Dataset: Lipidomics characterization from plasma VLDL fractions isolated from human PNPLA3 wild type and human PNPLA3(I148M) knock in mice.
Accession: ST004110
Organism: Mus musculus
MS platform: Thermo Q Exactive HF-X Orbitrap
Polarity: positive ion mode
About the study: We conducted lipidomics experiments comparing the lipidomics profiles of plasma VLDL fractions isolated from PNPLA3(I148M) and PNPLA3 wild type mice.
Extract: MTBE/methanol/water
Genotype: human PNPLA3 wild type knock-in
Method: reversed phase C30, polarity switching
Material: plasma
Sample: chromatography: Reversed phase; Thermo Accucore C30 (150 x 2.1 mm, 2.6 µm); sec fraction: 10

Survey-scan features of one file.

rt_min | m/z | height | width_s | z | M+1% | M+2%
18.70 | 692.6149 | 1.3e5 | 5 | - | - | -
18.70 | 258.1562 | 1.2e5 | 16 | - | - | -
18.70 | 315.1225 | 1.1e5 | 11 | - | - | -
18.71 | 559.5566 | 1.5e5 | 6 | - | - | -
18.71 | 329.1570 | 1.3e5 | 14 | - | - | -
18.73 | 222.1348 | 1.5e5 | 56 | - | - | -
18.73 | 210.0985 | 1.4e5 | 17 | - | - | -
18.73 | 295.2243 | 1.3e5 | 12 | - | - | -
18.73 | 229.1913 | 1.2e5 | 9 | - | - | -
18.73 | 325.2598 | 1.1e5 | 18 | - | - | -
18.73 | 306.0313 | 1.1e5 | 6 | - | - | -
18.73 | 667.6624 | 1.1e5 | 6 | - | - | -
18.73 | 801.4946 | 1.0e5 | 6 | - | - | -
18.74 | 267.1569 | 1.8e5 | 180 | - | - | -
18.74 | 257.1360 | 1.8e5 | 109 | - | - | -
18.74 | 557.4460 | 1.3e5 | 8 | - | - | -
18.74 | 261.1962 | 1.3e5 | 14 | - | - | -
18.74 | 224.9094 | 1.2e5 | 11 | - | - | -
18.74 | 302.2338 | 1.2e5 | 6 | - | - | -
18.74 | 354.2850 | 1.1e5 | 9 | - | - | -
18.74 | 304.1211 | 1.1e5 | 8 | - | - | -
18.76 | 605.6003 | 3.6e5 | 137 | - | - | -
18.76 | 432.2382 | 1.5e5 | 25 | - | - | -
18.76 | 360.3237 | 1.5e5 | 11 | - | - | -
18.76 | 240.1530 | 1.4e5 | 22 | - | - | -
18.76 | 522.5080 | 1.3e5 | 16 | - | - | -
18.76 | 275.1468 | 1.2e5 | 10 | - | - | -
18.77 | 240.1900 | 1.6e5 | 16 | - | - | -
18.77 | 339.2140 | 1.3e5 | 18 | - | - | -
18.77 | 327.0084 | 1.2e5 | 5 | - | - | -
18.79 | 266.1475 | 1.4e5 | 21 | - | - | -
18.79 | 483.2721 | 1.1e5 | 8 | - | - | -
18.80 | 269.1606 | 2.0e5 | 321 | - | - | -
18.80 | 340.3323 | 1.4e5 | 66 | - | - | -
18.80 | 541.4510 | 1.2e5 | 10 | - | - | -
18.82 | 647.5597 | 1.8e5 | 5 | - | - | -
18.82 | 321.2643 | 1.3e5 | 63 | - | - | -
18.82 | 272.1856 | 1.1e5 | 3 | - | - | -
18.83 | 642.6038 | 1.7e5 | 4 | - | - | -
18.83 | 343.2457 | 1.6e5 | 19 | - | - | -
18.83 | 646.5933 | 1.4e5 | 4 | - | - | -
18.83 | 578.5707 | 1.3e5 | 17 | - | - | -
18.83 | 723.5206 | 1.2e5 | 5 | - | - | -
18.83 | 257.1142 | 1.1e5 | 7 | - | - | -
18.84 | 562.5755 | 2.2e5 | 127 | - | - | -
18.84 | 263.1866 | 1.6e5 | 30 | - | - | -
18.84 | 409.1984 | 1.5e5 | 31 | - | - | -
18.84 | 297.2035 | 1.3e5 | 17 | - | - | -
18.86 | 315.1774 | 3.5e5 | 403 | - | - | -
18.86 | 364.3055 | 1.5e5 | 40 | - | - | -
18.86 | 341.1116 | 1.5e5 | 48 | - | - | -
18.86 | 240.1080 | 1.4e5 | 13 | - | - | -
18.86 | 740.5787 | 1.4e5 | 12 | - | - | -
18.86 | 337.1605 | 1.3e5 | 19 | - | - | -
18.86 | 503.4938 | 1.2e5 | 21 | - | - | -
18.86 | 307.1882 | 1.1e5 | 6 | - | - | -
18.87 | 675.6590 | 1.4e5 | 27 | - | - | -
18.87 | 305.1572 | 1.1e5 | 7 | - | - | -
18.87 | 706.5949 | 1.1e5 | 10 | - | - | -
18.89 | 408.3323 | 1.8e5 | 60 | - | - | -
18.89 | 814.7139 | 1.4e5 | 7 | - | - | -
18.89 | 203.1503 | 1.3e5 | 19 | - | - | -
18.90 | 335.2190 | 2.0e5 | 30 | - | - | -
18.90 | 421.3520 | 1.8e5 | 244 | - | - | -
18.90 | 368.3158 | 1.7e5 | 20 | - | - | -
18.90 | 217.1197 | 1.4e5 | 17 | - | - | -
18.90 | 513.4199 | 1.4e5 | 11 | - | - | -
18.90 | 339.2140 | 1.3e5 | 20 | - | - | -
18.90 | 333.2396 | 1.2e5 | 4 | - | - | -
18.90 | 258.1560 | 1.2e5 | 6 | - | - | -
18.92 | 327.0081 | 1.1e5 | 4 | - | - | -
18.93 | 264.1810 | 1.2e5 | 32 | - | - | -
18.95 | 360.3236 | 1.4e5 | 19 | - | - | -
18.95 | 279.1576 | 1.3e5 | 11 | - | - | -
18.95 | 444.3237 | 1.3e5 | 9 | - | - | -
18.95 | 494.4762 | 1.1e5 | 9 | - | - | -
18.95 | 228.1169 | 1.0e5 | 5 | - | - | -
18.96 | 338.1080 | 1.9e5 | 37 | - | - | -
18.96 | 760.8639 | 1.6e5 | 4 | - | - | -
18.96 | 293.1722 | 1.6e5 | 78 | - | - | -
18.96 | 306.0313 | 1.5e5 | 15 | - | - | -
18.96 | 251.1255 | 1.3e5 | 10 | - | - | -
18.96 | 791.6897 | 1.1e5 | 11 | - | - | -
18.96 | 689.6927 | 1.0e5 | 7 | - | - | -
18.98 | 231.1201 | 1.9e5 | 231 | - | - | -
18.98 | 476.3068 | 1.5e5 | 4 | - | - | -
18.98 | 785.6879 | 1.3e5 | 24 | - | - | -
18.99 | 269.1971 | 2.5e5 | 46 | - | - | -
18.99 | 265.1325 | 1.6e5 | 22 | - | - | -
19.01 | 273.1560 | 1.1e5 | 6 | - | - | -
19.02 | 311.1446 | 1.5e5 | 83 | - | - | -
19.02 | 662.6648 | 1.3e5 | 4 | - | - | -
19.02 | 381.3406 | 1.1e5 | 6 | - | - | -
19.02 | 667.6630 | 1.1e5 | 4 | - | - | -
19.04 | 735.6376 | 1.5e5 | 25 | - | - | -
19.04 | 309.1675 | 1.3e5 | 8 | - | - | -
19.04 | 201.1235 | 1.2e5 | 30 | - | - | -
19.04 | 723.5207 | 1.1e5 | 6 | - | - | -
19.04 | 235.1915 | 9.9e4 | 9 | - | - | -
19.05 | 272.1856 | 1.6e5 | 76 | - | - | -
19.05 | 341.2300 | 1.1e5 | 10 | - | - | -
19.06 | 281.1722 | 1.4e5 | 40 | - | - | -
19.06 | 692.6150 | 1.4e5 | 24 | - | - | -
19.06 | 248.1119 | 1.2e5 | 6 | - | - | -
19.06 | 513.4197 | 1.2e5 | 6 | - | - | -
19.08 | 265.1266 | 1.5e5 | 8 | - | - | -
19.08 | 277.2020 | 1.3e5 | 42 | - | - | -
19.08 | 732.5479 | 9.9e4 | 6 | - | - | -
19.09 | 429.3189 | 1.3e5 | 34 | - | - | -
19.09 | 217.1197 | 1.3e5 | 13 | - | - | -
19.11 | 240.1899 | 1.3e5 | 9 | - | - | -
19.11 | 229.1912 | 1.3e5 | 14 | - | - | -
19.11 | 251.2230 | 1.2e5 | 18 | - | - | -
19.11 | 224.9086 | 1.2e5 | 11 | - | - | -
19.11 | 444.3235 | 1.2e5 | 12 | - | - | -
19.11 | 638.6280 | 1.1e5 | 11 | - | - | -
19.12 | 270.1559 | 1.2e5 | 25 | - | - | -
19.12 | 327.3005 | 1.1e5 | 7 | - | - | -
19.12 | 278.2689 | 1.0e5 | 10 | - | - | -
19.14 | 531.5252 | 1.9e5 | 114 | - | - | -
19.14 | 265.0035 | 1.6e5 | 18 | - | - | -
19.14 | 267.1568 | 1.6e5 | 18 | - | - | -
19.14 | 286.2377 | 1.3e5 | 11 | - | - | -
19.14 | 357.1519 | 1.3e5 | 14 | - | - | -
19.14 | 706.5944 | 1.2e5 | 11 | - | - | -
19.14 | 294.2277 | 1.1e5 | 11 | - | - | -
19.14 | 476.3065 | 1.0e5 | 10 | - | - | -
19.15 | 266.1966 | 1.7e5 | 235 | - | - | -
19.15 | 282.1175 | 1.6e5 | 42 | - | - | -
19.15 | 295.2241 | 1.2e5 | 5 | - | - | -
19.15 | 353.2296 | 1.2e5 | 12 | - | - | -
19.15 | 1071.9401 | 1.1e5 | 18 | - | - | -
19.15 | 225.2073 | 1.1e5 | 5 | - | - | -
19.17 | 766.7173 | 1.5e5 | 14 | - | - | -
19.17 | 406.2930 | 1.4e5 | 21 | - | - | -
19.18 | 1017.8943 | 3.6e5 | 7 | 1 | 55 | -
19.18 | 281.1598 | 1.3e5 | 39 | - | - | -
19.20 | 995.9121 | 2.8e5 | 8 | 1 | 77 | -
19.20 | 210.0852 | 1.5e5 | 7 | - | - | -
19.21 | 207.1493 | 1.4e5 | 39 | - | - | -
19.23 | 311.2557 | 2.1e5 | 212 | - | - | -
19.23 | 265.1325 | 1.4e5 | 15 | - | - | -
19.23 | 725.6885 | 1.3e5 | 10 | - | - | -
19.23 | 438.2280 | 1.0e5 | 5 | - | - | -
19.24 | 713.6560 | 1.7e5 | 54 | - | - | -
19.24 | 740.7009 | 1.5e5 | 11 | - | - | -
19.24 | 258.1562 | 1.4e5 | 19 | - | - | -
19.24 | 212.1758 | 1.3e5 | 20 | - | - | -
19.24 | 550.5393 | 1.3e5 | 14 | - | - | -
19.24 | 672.5262 | 1.3e5 | 5 | - | - | -
19.24 | 432.2382 | 1.2e5 | 16 | - | - | -
19.24 | 329.0050 | 1.1e5 | 15 | - | - | -
19.25 | 248.1868 | 1.7e5 | 67 | - | - | -
19.25 | 297.2034 | 1.4e5 | 11 | - | - | -
19.27 | 320.2558 | 1.6e5 | 56 | - | - | -
19.27 | 577.5678 | 1.5e5 | 8 | - | - | -
19.28 | 275.1236 | 4.5e5 | 138 | - | - | -
19.28 | 252.1449 | 1.8e5 | 14 | - | - | -
19.28 | 204.1240 | 1.4e5 | 76 | - | - | -
19.30 | 452.3582 | 1.8e5 | 41 | - | - | -
19.30 | 245.1362 | 1.6e5 | 7 | - | - | -
19.30 | 329.1569 | 1.6e5 | 29 | - | - | -
19.30 | 305.0291 | 1.3e5 | 5 | - | - | -
19.30 | 365.2292 | 1.3e5 | 10 | - | - | -
19.30 | 373.1832 | 1.2e5 | 26 | - | - | -
19.30 | 222.1714 | 1.1e5 | 15 | - | - | -
19.31 | 680.5788 | 3.3e5 | 113 | - | - | -
19.31 | 751.6330 | 1.7e5 | 71 | - | - | -
19.31 | 559.5566 | 1.3e5 | 34 | - | - | -
19.31 | 216.1457 | 1.2e5 | 9 | - | - | -
19.31 | 302.2338 | 1.2e5 | 8 | - | - | -
19.31 | 241.0696 | 1.2e5 | 10 | - | - | -
19.31 | 251.2231 | 1.1e5 | 4 | - | - | -
19.33 | 203.1504 | 1.6e5 | 11 | - | - | -
19.33 | 340.3322 | 1.6e5 | 40 | - | - | -
19.33 | 746.6622 | 1.5e5 | 10 | - | - | -
19.33 | 407.3348 | 1.3e5 | 37 | - | - | -
19.34 | 338.1080 | 1.5e5 | 30 | - | - | -
19.34 | 430.3643 | 1.4e5 | 32 | - | - | -
19.34 | 210.0985 | 1.2e5 | 25 | - | - | -
19.36 | 261.1962 | 1.9e5 | 20 | - | - | -
19.37 | 309.1305 | 1.7e5 | 229 | - | - | -
19.39 | 293.2086 | 1.7e5 | 40 | - | - | -
19.39 | 966.7560 | 1.4e5 | 4 | - | - | -
19.39 | 341.2297 | 1.2e5 | 16 | - | - | -
19.39 | 278.2690 | 1.1e5 | 5 | - | - | -
19.40 | 297.1671 | 1.6e5 | 213 | - | - | -
19.40 | 321.2037 | 1.2e5 | 19 | - | - | -
19.42 | 385.2925 | 2.1e5 | 40 | - | - | -
19.42 | 740.5784 | 1.9e5 | 48 | - | - | -
19.42 | 224.9079 | 1.3e5 | 13 | - | - | -
19.42 | 991.8695 | 1.3e5 | 16 | - | - | -
19.42 | 743.6773 | 1.2e5 | 9 | - | - | -
19.42 | 668.6183 | 1.1e5 | 6 | - | - | -
19.42 | 365.1552 | 1.1e5 | 11 | - | - | -
19.43 | 228.1456 | 1.4e5 | 19 | - | - | -
19.43 | 335.2191 | 1.4e5 | 25 | - | - | -
19.43 | 343.2456 | 1.3e5 | 39 | - | - | -
19.43 | 545.5409 | 1.3e5 | 5 | - | - | -
19.43 | 297.2034 | 1.3e5 | 15 | - | - | -
